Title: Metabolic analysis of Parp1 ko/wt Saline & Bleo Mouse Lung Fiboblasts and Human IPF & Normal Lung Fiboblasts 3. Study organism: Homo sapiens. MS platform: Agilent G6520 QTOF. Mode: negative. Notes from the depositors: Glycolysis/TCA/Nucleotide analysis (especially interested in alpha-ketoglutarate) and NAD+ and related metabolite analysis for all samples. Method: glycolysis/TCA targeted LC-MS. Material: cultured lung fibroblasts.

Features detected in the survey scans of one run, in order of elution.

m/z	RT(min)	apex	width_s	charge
481.963	8.02	4.7e2	43	-
298.997	8.04	7.4e2	4	-
194.906	8.04	6.7e2	31	-
269.245	8.05	7.8e2	40	-
305.014	8.05	7.4e2	7	-
199.169	8.05	7.4e2	42	-
345.005	8.05	5.1e2	21	-
171.101	8.07	5.4e2	6	-
194.903	8.07	5.2e2	10	-
235.182	8.09	9.8e2	14	-
116.072	8.09	7.7e2	14	-
423.094	8.10	6.5e2	7	-
427.314	8.10	5.8e2	18	-
257.922	8.14	5.7e2	28	-
293.174	8.14	5.3e2	6	-
130.087	8.15	7.4e2	55	-
174.989	8.15	7.1e2	15	-
299.005	8.15	6.3e2	5	-
303.230	8.15	5.2e2	22	-
92.928	8.15	5.0e2	39	-
271.159	8.17	5.9e2	12	-
959.179	8.17	4.6e2	7	-
276.050	8.20	5.1e2	9	-
138.017	8.22	6.7e2	12	-
195.029	8.22	6.1e2	20	-
365.033	8.22	4.6e2	7	-
274.051	8.24	1.0e3	62	-
223.020	8.24	7.0e2	35	-
151.051	8.25	5.8e2	9	-
325.020	8.25	5.0e2	11	-
1043.030	8.25	4.6e2	6	-
311.165	8.27	6.4e2	7	-
316.063	8.27	5.4e2	16	-
380.995	8.27	5.1e2	12	-
209.070	8.27	5.0e2	7	-
177.041	8.29	9.1e2	28	-
332.912	8.29	8.7e2	11	-
232.923	8.29	7.8e2	52	-
181.004	8.29	5.6e2	13	-
187.097	8.29	5.2e2	21	-
235.178	8.30	8.8e2	19	-
345.088	8.30	7.7e2	10	-
250.040	8.30	7.0e2	25	-
828.988	8.30	5.3e2	45	-
365.029	8.32	5.5e2	10	-
260.918	8.32	5.1e2	14	-
271.154	8.32	4.9e2	6	-
423.090	8.34	5.4e2	60	-
293.177	8.34	5.1e2	24	-
413.303	8.35	6.0e2	12	-
449.097	8.35	5.5e2	39	-
232.926	8.37	7.0e2	9	-
136.890	8.40	7.7e2	60	-
340.990	8.40	5.8e2	10	-
305.248	8.42	8.4e2	38	-
279.231	8.44	6.2e2	50	-
258.171	8.44	5.9e2	7	-
185.152	8.44	5.3e2	15	-
311.167	8.47	6.6e2	13	-
1006.977	8.47	4.7e2	16	-
258.168	8.49	8.4e2	8	-
481.962	8.49	5.0e2	36	-
909.058	8.49	4.6e2	21	-
316.062	8.50	4.7e2	8	-
715.976	8.52	7.2e2	12	-
279.154	8.52	6.1e2	10	-
357.931	8.52	5.7e2	14	-
1008.010	8.55	7.0e2	5	-
177.037	8.55	6.6e2	18	-
152.933	8.55	5.3e2	20	-
136.933	8.55	5.0e2	40	-
235.179	8.57	8.9e2	61	-
183.006	8.57	6.2e2	8	-
867.000	8.57	5.9e2	9	-
299.000	8.60	9.3e2	30	-
208.072	8.60	8.9e2	7	-
387.019	8.60	6.7e2	11	-
345.090	8.60	6.1e2	13	-
150.933	8.60	5.7e2	45	-
250.038	8.62	5.8e2	19	-
130.086	8.64	1.0e3	21	-
347.011	8.64	6.5e2	43	-
960.998	8.65	4.6e2	5	-
968.998	8.67	7.9e2	74	-
312.909	8.67	7.3e2	26	-
183.003	8.67	6.2e2	24	-
380.987	8.67	5.8e2	4	-
305.019	8.68	1.1e3	50	-
715.972	8.68	7.0e2	28	-
282.246	8.68	5.3e2	12	-
181.002	8.68	5.3e2	16	-
1005.010	8.68	5.3e2	53	-
709.935	8.68	5.0e2	21	-
195.029	8.70	6.0e2	25	-
183.000	8.73	6.5e2	8	-
757.979	8.73	6.0e2	68	-
211.064	8.73	5.3e2	31	-
269.247	8.75	7.1e2	25	-
417.069	8.75	6.3e2	8	-
1007.993	8.77	7.3e2	13	-
1080.011	8.77	5.8e2	40	-
345.007	8.78	5.1e2	13	-
449.096	8.80	7.0e2	40	1
858.973	8.80	5.3e2	42	-
136.936	8.80	5.1e2	8	-
999.014	8.80	4.8e2	9	-
709.944	8.80	4.8e2	15	-
272.181	8.80	4.6e2	10	-
209.069	8.82	5.5e2	13	-
271.158	8.82	5.2e2	16	-
199.170	8.83	6.3e2	29	-
982.323	8.83	6.0e2	6	-
92.927	8.83	5.7e2	20	-
152.935	8.83	5.3e2	19	-
305.244	8.83	5.0e2	17	-
417.073	8.87	8.1e2	61	-
177.041	8.87	6.4e2	8	-
249.975	8.87	5.7e2	12	-
999.025	8.90	6.2e2	4	-
180.994	8.92	5.0e2	6	-
303.230	8.92	4.7e2	9	-
1007.994	8.93	7.1e2	21	-
271.085	8.93	6.8e2	26	-
174.990	8.95	8.6e2	65	-
115.039	8.95	6.0e2	12	-
136.892	8.95	5.6e2	4	-
264.136	8.95	5.1e2	12	-
116.071	8.95	5.0e2	4	-
187.094	8.95	4.7e2	7	-
693.978	8.97	8.6e2	7	-
785.975	8.97	8.4e2	9	-
357.930	8.97	6.9e2	55	-
249.971	8.97	6.6e2	11	-
151.048	8.97	6.3e2	13	-
265.145	8.97	5.9e2	19	-
325.011	8.97	5.5e2	14	-
276.046	8.97	4.5e2	8	-
142.018	8.98	6.4e2	22	-
279.229	9.00	6.6e2	12	-
269.244	9.00	5.8e2	16	-
94.922	9.00	4.6e2	12	-
208.068	9.02	1.0e3	13	-
339.027	9.02	6.1e2	10	-
365.029	9.03	5.7e2	37	-
194.906	9.03	4.8e2	28	-
176.988	9.05	9.7e2	8	-
982.293	9.05	6.4e2	9	-
199.167	9.05	6.3e2	17	-
311.172	9.05	4.6e2	10	-
340.998	9.07	4.8e2	15	-
136.889	9.08	5.7e2	10	-
286.908	9.08	5.2e2	7	-
152.935	9.08	5.0e2	19	-
709.935	9.10	5.5e2	12	-
828.985	9.10	5.3e2	17	-
1080.002	9.12	5.7e2	15	-
113.022	9.12	5.4e2	22	-
286.912	9.12	5.0e2	17	-
314.904	9.13	4.9e2	19	-
311.166	9.17	6.6e2	23	-
999.015	9.17	6.5e2	46	-
1043.038	9.17	6.1e2	37	-
985.005	9.17	5.4e2	10	-
989.011	9.17	4.7e2	10	-
299.005	9.18	8.6e2	15	-
380.996	9.18	6.3e2	12	-
347.009	9.20	7.1e2	33	-
262.062	9.20	6.5e2	33	-
223.019	9.22	8.2e2	54	-
387.018	9.22	5.8e2	34	-
249.974	9.23	7.0e2	69	-
884.005	9.23	6.1e2	53	-
257.925	9.23	5.7e2	12	-
118.968	9.23	5.6e2	7	-
316.063	9.23	5.1e2	30	-
305.246	9.26	5.1e2	29	-
286.102	9.30	6.2e2	25	-
269.247	9.30	6.2e2	7	-
279.230	9.30	5.8e2	19	-
262.057	9.30	5.8e2	9	-
603.954	9.30	5.6e2	21	-
130.085	9.33	6.5e2	16	-
593.978	9.33	6.0e2	22	-
171.101	9.35	6.1e2	36	-
209.067	9.35	5.2e2	9	-
130.995	9.35	4.9e2	8	-
174.989	9.36	8.2e2	12	-
709.940	9.36	5.7e2	16	-
286.907	9.36	5.3e2	26	-
280.976	9.36	4.7e2	9	-
336.897	9.36	4.6e2	8	-
271.084	9.38	6.7e2	18	-
136.890	9.38	5.9e2	17	-
423.086	9.38	5.6e2	23	-
1080.018	9.40	5.9e2	12	-
225.075	9.40	5.1e2	5	-
325.017	9.41	6.0e2	12	-
417.071	9.43	7.4e2	26	-
312.908	9.43	7.0e2	34	-
387.022	9.43	5.9e2	8	-
